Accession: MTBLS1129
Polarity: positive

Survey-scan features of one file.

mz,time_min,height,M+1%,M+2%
540.976,0.32,7.9e3,-,-
356.912,0.32,6.8e3,-,-
443.128,0.32,5.3e3,-,-
420.973,0.32,4.9e3,-,-
612.891,0.32,2.1e3,-,-
644.840,0.33,1.0e4,-,-
508.863,0.33,9.9e3,-,-
614.982,0.33,9.7e3,-,-
492.888,0.33,9.2e3,-,-
712.826,0.33,8.0e3,-,-
456.850,0.33,7.8e3,-,-
682.970,0.33,7.6e3,-,-
560.878,0.33,7.5e3,-,-
660.814,0.33,6.5e3,-,-
630.957,0.33,6.3e3,-,-
189.161,0.33,6.1e3,-,-
524.836,0.33,6.0e3,-,-
336.845,0.33,5.8e3,-,-
592.825,0.33,5.7e3,-,-
780.817,0.33,5.5e3,-,-
188.175,0.33,5.5e3,-,-
372.885,0.33,5.2e3,-,-
178.059,0.33,5.1e3,-,-
750.956,0.33,5.0e3,-,-
411.017,0.33,4.7e3,-,-
275.043,0.33,4.7e3,-,-
209.050,0.33,3.5e3,-,-
564.970,0.33,2.7e3,-,-
540.811,0.33,2.5e3,-,-
548.994,0.33,2.3e3,-,-
171.149,0.33,2.0e3,-,-
480.840,0.33,1.3e4,-,-
834.754,0.33,1.1e4,-,-
766.763,0.33,1.0e4,-,-
355.062,0.33,9.4e3,-,-
922.810,0.33,9.4e3,-,-
770.861,0.33,9.2e3,-,-
396.877,0.33,9.1e3,-,-
90.976,0.33,8.6e3,-,-
342.864,0.33,8.4e3,-,-
630.793,0.33,8.4e3,-,-
124.922,0.33,8.2e3,-,-
532.852,0.33,7.5e3,-,-
448.892,0.33,7.2e3,-,-
970.732,0.33,7.1e3,-,-
736.820,0.33,7.0e3,-,-
575.000,0.33,6.9e3,-,-
578.943,0.33,6.1e3,-,-
412.850,0.33,5.9e3,-,-
616.817,0.33,5.6e3,-,-
548.828,0.33,5.3e3,-,-
351.993,0.33,5.2e3,-,-
804.812,0.33,4.5e3,-,-
590.976,0.33,4.4e3,-,-
479.851,0.33,4.2e3,-,-
294.940,0.33,4.0e3,-,-
510.952,0.33,3.4e3,-,-
374.975,0.33,3.4e3,-,-
367.965,0.33,2.6e3,-,-
472.822,0.33,2.4e3,-,-
539.978,0.33,2.2e3,-,-
918.877,0.33,2.1e3,-,-
475.918,0.34,1.0e4,-,-
387.009,0.34,8.0e3,-,-
197.101,0.34,7.8e3,-,-
165.988,0.34,1.0e4,-,-
150.014,0.34,7.6e3,-,-
192.999,0.34,6.8e3,-,-
213.077,0.34,6.3e3,-,-
120.003,0.34,5.7e3,-,-
177.027,0.34,5.1e3,-,-
179.092,0.34,5.1e3,-,-
306.980,0.34,4.4e3,-,-
285.000,0.34,4.1e3,-,-
164.930,0.35,1.2e4,-,-
180.904,0.35,1.2e4,-,-
229.982,0.35,6.2e3,-,-
196.876,0.35,6.2e3,-,-
203.933,0.35,3.4e3,-,-
169.058,0.35,8.5e3,-,-
151.048,0.35,5.9e3,-,-
348.964,0.35,5.4e3,-,-
189.134,0.35,4.4e3,-,-
290.150,0.35,4.0e3,-,-
155.043,0.35,2.8e3,-,-
157.109,0.35,2.7e3,-,-
369.029,0.35,2.3e3,-,-
187.957,0.35,1.9e3,-,-
289.947,0.36,9.9e3,-,-
152.032,0.36,9.0e3,-,-
305.004,0.36,6.6e3,-,-
361.001,0.36,6.5e3,-,-
346.032,0.36,6.2e3,-,-
315.153,0.36,5.4e3,-,-
425.879,0.36,5.0e3,-,-
333.967,0.36,4.8e3,-,-
304.164,0.36,4.6e3,-,-
349.941,0.36,4.5e3,-,-
409.906,0.36,4.5e3,-,-
320.978,0.36,4.5e3,-,-
